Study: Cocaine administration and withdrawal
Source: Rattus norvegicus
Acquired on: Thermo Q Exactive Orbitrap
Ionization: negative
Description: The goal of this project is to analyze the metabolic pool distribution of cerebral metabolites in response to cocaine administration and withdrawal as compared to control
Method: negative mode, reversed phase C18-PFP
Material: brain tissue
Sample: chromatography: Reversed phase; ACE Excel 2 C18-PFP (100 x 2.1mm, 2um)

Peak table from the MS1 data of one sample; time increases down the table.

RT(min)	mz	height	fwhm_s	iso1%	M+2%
3.96	680.2	3.4e4	3	16	-
3.96	907.2	3.0e4	2	17	-
3.96	680.6	2.9e4	2	-	-
3.96	411.3	6.8e3	5	-	-
3.96	787.4	3.6e4	2	-	-
3.96	629.7	2.6e4	2	-	-
3.96	980.8	2.2e4	4	51	-
3.96	265.0	2.0e4	2	17	-
3.96	544.0	1.2e4	4	29	-
3.96	637.1	1.0e4	4	-	-
3.96	849.2	7.3e3	2	-	-
3.96	991.7	6.2e3	4	-	-
3.96	992.3	6.0e3	4	25	-
3.97	974.9	2.4e4	3	20	-
3.97	730.8	2.1e4	3	34	-
3.97	584.7	1.8e4	2	27	-
3.97	834.3	1.8e4	3	-	-
3.97	974.6	9.6e3	4	50	-
3.97	558.5	6.6e3	3	23	-
3.97	329.3	5.6e3	2	-	-
3.98	274.2	2.1e4	2	21	-
3.98	242.2	1.8e4	2	-	-
3.98	783.5	8.8e3	2	-	-
3.99	838.2	1.7e4	3	-	-
4.00	298.2	1.2e4	2	25	-
4.00	944.0	6.8e3	2	-	-
4.01	444.3	1.8e4	2	28	-
4.01	863.3	1.0e4	3	-	-
4.01	646.8	1.0e4	2	-	-
4.01	862.8	9.4e3	2	-	-
4.02	850.2	1.8e4	2	29	-
4.02	392.4	1.6e4	3	31	-
4.02	806.7	7.9e3	4	-	-
4.02	458.3	5.9e3	3	-	-
4.03	930.8	1.9e4	3	14	-
4.03	930.3	1.4e4	3	-	-
4.03	574.5	1.2e4	2	-	-
4.03	282.1	7.3e3	2	-	-
4.03	792.1	5.4e3	4	-	-
4.04	766.4	3.0e4	2	21	6
4.04	697.8	1.2e4	2	-	-
4.04	940.0	1.2e4	2	-	-
4.04	791.5	7.2e3	4	-	-
4.05	332.1	3.1e4	2	20	16
4.05	442.3	1.3e4	2	41	-
4.05	730.2	7.6e3	2	-	-
4.05	781.0	1.7e4	2	-	-
4.05	568.1	7.1e3	2	-	-
4.05	215.2	7.0e3	2	-	-
4.06	845.4	2.0e4	3	22	20
4.06	207.0	5.6e3	2	-	-
4.07	253.1	1.2e4	3	25	-
4.07	776.6	1.0e4	2	-	-
4.07	317.0	8.6e3	2	-	-
4.07	794.3	6.4e3	3	-	-
4.07	456.2	6.2e3	2	-	-
4.08	155.2	1.8e4	2	-	-
4.08	827.7	1.5e4	4	-	-
4.08	377.2	7.7e3	3	-	-
4.08	410.4	8.3e3	2	-	-
4.08	784.6	7.4e3	2	30	-
4.08	920.4	5.5e3	2	-	-
4.09	145.0	8.8e3	10	-	-
4.09	984.2	7.9e3	2	-	-
4.09	985.5	7.0e3	2	-	-
4.09	313.3	5.6e3	3	-	-
4.10	271.2	1.6e4	2	-	-
4.10	614.8	1.4e4	2	-	-
4.10	637.1	6.6e3	2	-	-
4.10	272.3	5.8e3	2	-	-
4.10	527.3	5.5e3	3	-	-
4.11	531.3	2.8e4	3	42	13
4.11	321.2	1.2e4	2	20	25
4.11	458.3	6.3e3	2	-	-
4.12	274.1	3.0e4	2	15	-
4.12	143.1	2.2e4	2	12	-
4.12	401.3	1.3e4	2	15	13
4.12	592.9	1.1e4	3	-	-
4.12	525.3	8.2e3	3	-	-
4.12	932.2	5.5e3	2	-	-
4.12	355.2	1.9e4	2	-	-
4.12	770.9	6.2e3	2	67	-
4.12	399.2	5.8e3	4	-	-
4.13	141.1	2.6e4	2	11	-
4.13	838.8	1.5e4	3	-	-
4.13	869.9	1.2e4	3	-	-
4.13	305.2	1.0e4	2	27	-
4.13	679.7	9.6e3	3	-	-
4.13	442.3	8.8e3	2	-	-
4.13	930.4	8.7e3	4	-	-
4.13	879.6	6.9e3	2	-	-
4.13	782.3	6.7e3	3	-	-
4.13	628.7	6.2e3	3	-	-
4.14	296.7	2.6e4	2	-	-
4.14	870.2	2.0e4	4	17	-
4.14	616.3	1.5e4	2	41	-
4.14	544.4	7.5e3	3	50	-
4.14	294.2	7.1e3	3	-	-
4.14	638.2	5.9e3	2	42	-
4.15	197.1	1.3e4	2	-	-
4.15	127.1	8.7e3	2	15	-
4.15	417.3	5.7e3	2	38	26
4.15	681.6	5.7e3	3	-	-
4.15	655.4	5.6e3	5	-	-
4.16	768.4	1.8e4	2	15	-
4.16	410.3	2.6e4	2	29	-
4.17	466.3	1.4e4	2	33	-
4.17	528.4	6.1e3	4	-	-
4.18	502.3	1.2e4	2	26	-
4.18	589.3	8.5e3	2	37	-
4.18	524.3	6.3e3	2	-	-
4.19	791.2	2.3e4	2	23	-
4.19	250.7	1.4e4	4	-	-
4.19	484.2	5.7e3	4	-	-
4.19	535.4	6.4e3	2	23	-
4.19	235.3	5.9e3	3	-	-
4.20	471.3	3.2e4	3	27	-
4.20	257.3	7.7e3	2	-	-
4.20	539.3	5.7e3	2	-	-
4.21	385.1	1.4e4	2	35	-
4.21	493.3	9.4e3	3	-	-
4.22	871.6	1.5e4	3	48	-
4.22	495.4	1.1e4	2	-	-
4.22	468.3	1.0e4	2	-	-
4.22	327.2	5.5e3	4	-	-
4.23	307.2	7.9e3	2	-	-
4.23	436.3	7.1e3	5	-	-
4.23	653.6	6.5e3	2	-	-
4.24	414.4	3.3e4	3	32	-
4.24	720.2	6.8e3	4	-	-
4.24	886.9	5.5e3	3	-	-
4.26	602.9	3.0e4	2	6	-
4.26	413.3	9.5e3	3	-	-
4.27	348.1	6.0e3	2	-	-
4.27	281.2	2.6e4	2	18	-
4.28	431.2	1.7e4	2	25	-
4.28	986.8	7.6e3	3	42	-
4.29	434.1	1.2e4	2	35	-
4.31	549.4	3.6e4	2	41	-
4.31	571.4	7.2e3	2	-	-
4.31	356.9	5.4e3	3	-	-
4.31	471.4	1.0e4	2	42	-
4.31	250.6	1.0e4	3	-	-
4.31	283.3	9.0e3	4	-	-
4.31	347.3	8.0e3	2	-	-
4.31	502.2	6.9e3	3	-	-
4.31	484.3	6.8e3	2	49	-
4.33	487.3	1.0e4	2	42	-
4.33	314.1	9.9e3	2	33	-
4.34	336.2	6.4e3	3	-	-
4.34	397.3	6.1e3	2	-	-
4.35	423.3	2.2e4	3	26	9
4.35	410.2	1.4e4	4	-	-
4.35	467.3	6.1e3	4	-	-
4.35	211.2	5.5e3	3	-	-
4.35	745.0	2.3e4	2	-	-
4.36	252.1	1.1e4	4	-	-
4.36	351.3	1.0e4	2	33	-
4.36	745.7	1.0e4	3	-	-
4.36	227.2	1.0e4	4	-	-
4.37	226.2	1.2e4	2	-	-
4.37	242.2	8.3e3	2	-	-
4.37	342.1	6.9e3	5	-	-
4.39	229.1	2.1e4	2	-	-
4.39	206.2	9.6e3	2	-	-
4.39	496.9	1.1e4	2	28	-
4.40	391.0	1.8e4	2	26	-
4.40	413.2	1.6e4	2	-	-
4.40	615.6	7.3e3	3	40	-
4.40	637.2	6.1e3	2	-	-
4.40	228.4	5.8e3	9	-	-
4.40	313.1	5.7e3	4	-	-
4.40	347.1	5.6e3	3	-	-
4.41	331.2	3.1e4	2	25	-
4.42	297.3	1.5e4	2	25	-
4.42	346.1	1.3e4	3	-	-
4.42	330.3	5.9e3	3	-	-
4.42	980.3	7.6e3	3	-	-
4.43	955.4	2.0e4	2	-	-
4.43	795.9	6.6e3	3	-	-
4.43	350.2	6.5e3	3	-	-
4.44	189.1	9.6e3	2	23	19
4.44	875.6	6.8e3	1	-	-
4.45	187.1	2.5e4	2	-	-
4.45	970.8	2.0e4	3	-	-
4.45	188.1	1.6e4	2	-	-
4.45	808.8	1.1e4	2	-	-
4.46	493.3	2.4e4	2	-	-
4.46	235.2	2.3e4	2	-	-
4.46	304.1	1.5e4	2	20	-
4.46	154.1	1.3e4	2	-	-
4.46	466.3	1.3e4	2	-	-
4.46	973.5	9.2e3	4	30	-
4.46	559.0	6.4e3	2	-	-
4.46	549.7	5.7e3	3	-	-
4.46	239.2	7.3e3	3	-	-
4.46	973.9	6.6e3	3	41	-
4.47	355.2	1.6e4	2	-	-
4.48	354.3	5.4e3	3	-	-
4.49	370.7	5.8e3	4	-	-
4.50	437.2	5.3e3	5	-	-
4.51	955.0	1.3e4	3	41	-
4.51	908.3	5.5e3	5	43	-
4.52	235.3	3.0e4	2	-	-
4.52	515.3	2.7e4	2	27	13
4.52	598.9	1.3e4	3	35	-
4.52	528.3	1.3e4	2	36	-
4.52	550.3	8.3e3	3	-	-
4.52	263.7	7.7e3	3	-	-
4.52	621.2	5.8e3	3	-	-
4.52	438.4	5.6e3	4	-	-
4.53	424.3	1.6e4	2	-	-
4.53	392.4	9.5e3	4	-	-
4.53	439.3	7.6e3	4	-	-
4.54	355.3	2.9e4	2	35	-
4.54	166.1	2.1e4	2	-	-
4.54	461.2	1.1e4	2	-	-
4.54	356.6	1.1e4	5	-	-
4.54	367.3	9.5e3	2	-	-
4.54	444.3	2.6e4	2	40	-
4.54	268.0	6.0e3	2	-	-
4.55	341.2	3.4e4	2	26	-
4.55	436.2	1.2e4	2	-	-
4.55	425.2	1.0e4	3	29	-
4.55	607.4	7.2e3	3	50	-
4.55	264.4	6.0e3	5	-	-
4.56	211.1	1.9e4	2	23	-
4.56	951.8	1.7e4	4	-	-
4.57	761.3	9.6e3	4	-	-
4.57	174.3	9.3e3	2	-	-
4.57	246.2	6.7e3	3	-	-
4.58	505.3	1.0e4	3	-	-
4.58	403.3	1.2e4	2	-	-
4.58	215.1	1.0e4	2	-	-
4.58	283.3	1.0e4	7	-	-
4.58	272.9	6.5e3	12	-	-
4.58	509.0	5.3e3	5	-	-
4.59	307.3	7.8e3	3	-	-
4.59	719.3	7.6e3	4	-	-
4.59	995.2	6.8e3	3	-	-
4.59	401.0	6.6e3	7	-	-
4.60	557.8	9.6e3	5	-	-
4.60	476.3	7.8e3	2	-	-
4.61	497.2	7.8e3	5	38	-
4.61	530.2	5.5e3	5	-	-
4.62	452.2	2.1e4	5	44	-
4.62	262.1	1.4e4	2	21	-
4.62	264.1	7.4e3	3	-	-
4.62	475.3	7.0e3	7	-	-
4.62	291.1	6.8e3	6	-	-
4.62	419.2	5.6e3	4	-	-
4.62	474.3	1.3e4	7	-	-
4.62	405.3	8.8e3	2	41	-
4.62	366.2	8.0e3	6	-	-
4.62	278.3	7.5e3	2	-	-
4.62	388.3	6.6e3	6	-	-
4.62	209.2	6.6e3	2	-	-
4.62	187.1	5.9e3	2	-	-
4.63	239.2	3.1e4	2	21	-
4.63	446.3	1.1e4	4	-	-
4.63	310.3	7.2e3	2	-	-
4.63	643.6	6.6e3	2	-	-
4.64	621.4	2.5e4	2	39	-
4.64	424.3	1.3e4	4	-	-
4.64	506.1	5.6e3	3	48	-
4.65	399.0	1.3e4	2	-	-
4.65	338.2	7.0e3	6	-	-
4.65	236.2	6.8e3	2	-	-
4.65	463.4	6.8e3	2	-	-
4.65	631.1	6.4e3	3	-	-
4.65	421.2	6.0e3	3	-	-
4.65	586.9	3.2e4	1	43	19
4.65	609.3	2.0e4	1	36	18
4.65	586.2	6.4e3	2	-	-
4.65	221.1	6.4e3	3	-	-
4.65	400.0	6.1e3	2	-	-
4.65	904.6	5.9e3	5	-	-
4.66	299.3	2.7e4	2	16	-
4.66	649.2	8.7e3	2	-	-
4.66	626.9	6.9e3	3	-	-
4.66	671.3	5.8e3	2	63	-
4.67	416.9	3.2e4	2	-	-
4.67	439.2	2.3e4	2	32	-
4.67	667.4	2.2e4	3	31	22
4.67	645.2	1.5e4	3	-	-
4.67	523.1	1.2e4	3	-	-
4.67	689.3	1.2e4	2	66	-
4.67	896.7	6.8e3	4	45	-
4.67	375.1	5.4e3	4	-	-
4.68	373.2	7.0e3	4	-	-
4.68	522.3	6.3e3	4	-	-
4.68	879.3	6.2e3	6	49	-
4.68	545.1	5.6e3	3	-	-
4.68	416.5	1.2e4	3	-	-
4.68	593.2	7.6e3	4	-	-
4.68	414.3	7.2e3	2	-	-
4.69	169.1	5.9e3	6	-	-
4.71	167.0	1.2e4	20	-	-
4.71	448.0	8.3e3	2	-	-
4.72	364.2	3.6e4	2	25	-
4.72	441.0	9.0e3	3	-	-
4.72	253.2	7.6e3	2	-	-
4.72	492.2	6.3e3	3	-	-
4.72	357.3	3.4e4	2	18	-
4.72	271.2	1.6e4	2	-	-
4.72	339.3	1.4e4	2	-	-
4.72	999.3	5.4e3	4	-	-
4.73	250.8	9.8e3	12	-	-
4.73	440.5	9.7e3	10	-	-
4.73	315.1	8.3e3	5	-	-
4.73	395.2	6.5e3	3	-	-
4.74	334.7	1.2e4	4	-	-
4.74	206.9	7.6e3	3	-	-
4.75	301.2	1.1e4	2	23	-
4.75	356.7	9.8e3	6	-	-
4.75	438.3	6.7e3	2	-	-
4.75	370.4	6.1e3	8	-	-
4.75	341.2	5.4e3	4	-	-
4.76	401.0	8.7e3	9	-	-
4.77	272.8	8.7e3	12	-	-
4.78	213.1	1.5e4	2	-	-
4.78	320.2	7.7e3	2	-	-
4.78	193.1	5.7e3	2	-	-
4.79	356.3	2.1e4	2	-	-
4.79	303.2	1.7e4	2	-	-
4.79	425.2	1.4e4	2	32	-
4.79	281.2	9.6e3	5	31	-
4.79	362.9	1.1e4	2	-	-
4.80	227.2	1.3e4	3	-	-
4.80	179.1	6.7e3	3	-	-
4.81	348.0	1.8e4	2	27	-
4.81	350.1	1.1e4	2	-	-
4.81	502.3	9.1e3	2	-	-
4.82	315.2	1.2e4	2	-	-
4.82	209.1	1.1e4	3	-	-
4.82	507.0	7.4e3	4	-	-
4.82	527.4	6.7e3	4	-	-
4.82	550.2	6.2e3	3	-	-
4.82	406.2	2.6e4	2	27	-
4.82	317.2	1.6e4	2	26	-
4.82	528.0	7.9e3	2	-	-
4.82	477.3	6.2e3	3	-	-
4.83	861.5	1.3e4	5	-	-
4.83	402.3	9.0e3	8	-	-
4.83	471.3	6.1e3	3	-	-
4.83	428.3	6.0e3	3	-	-
4.83	841.2	5.9e3	3	-	-
4.83	859.1	5.5e3	5	61	-
4.84	345.4	2.8e4	2	23	-
4.84	327.2	1.4e4	2	-	-
4.84	405.3	1.2e4	2	-	-
4.85	344.5	2.3e4	2	-	-
4.85	343.5	2.0e4	1	-	-
4.85	342.4	8.4e3	2	-	-
4.85	367.3	5.4e3	3	-	-
4.85	172.0	5.3e3	2	-	-
4.86	857.2	3.5e4	2	-	-
4.86	453.4	7.6e3	3	-	-
4.86	843.6	6.1e3	4	-	-
4.86	213.1	3.3e4	2	13	-
4.86	693.5	2.2e4	2	-	-
4.86	419.0	1.5e4	2	32	-
4.86	325.2	1.4e4	3	-	-
4.86	243.2	1.3e4	3	-	-
4.86	441.3	1.2e4	2	-	-
4.86	912.4	1.0e4	2	33	-
4.86	524.4	6.2e3	3	-	-
4.86	861.0	5.9e3	5	-	-
4.86	326.3	5.4e3	2	-	-
4.87	337.3	1.7e4	2	-	-
4.87	239.1	1.1e4	2	17	-
4.87	914.8	7.8e3	3	-	-
4.88	287.2	3.1e4	2	13	-
4.88	431.3	1.3e4	2	-	-
4.89	383.3	1.4e4	2	-	-
4.89	348.3	8.9e3	2	-	-
4.89	180.2	8.7e3	2	-	-
4.89	386.3	7.3e3	2	-	-
4.89	478.3	6.2e3	2	-	-
4.89	394.3	2.8e4	2	-	-
4.89	229.1	1.5e4	2	-	-
4.89	395.3	1.3e4	2	-	-
4.89	481.1	1.2e4	2	30	-
4.89	835.1	7.0e3	1	-	-
4.90	357.2	1.6e4	2	-	-
4.90	944.7	1.4e4	3	-	-
4.90	257.2	9.4e3	2	-	-
4.90	378.9	6.9e3	3	-	-
4.90	444.4	6.3e3	2	-	-
4.90	970.3	5.8e3	3	-	-
4.91	380.3	2.1e4	2	-	-
4.91	216.2	1.2e4	1	-	-
4.91	195.1	9.5e3	2	-	-
4.91	939.8	7.7e3	2	-	-
4.91	877.2	7.6e3	3	-	-
4.91	655.4	7.1e3	2	-	-
4.91	520.5	6.3e3	2	-	-
4.91	301.4	6.2e3	2	-	-
4.91	994.3	5.5e3	3	-	-
4.91	187.2	1.1e4	3	-	-
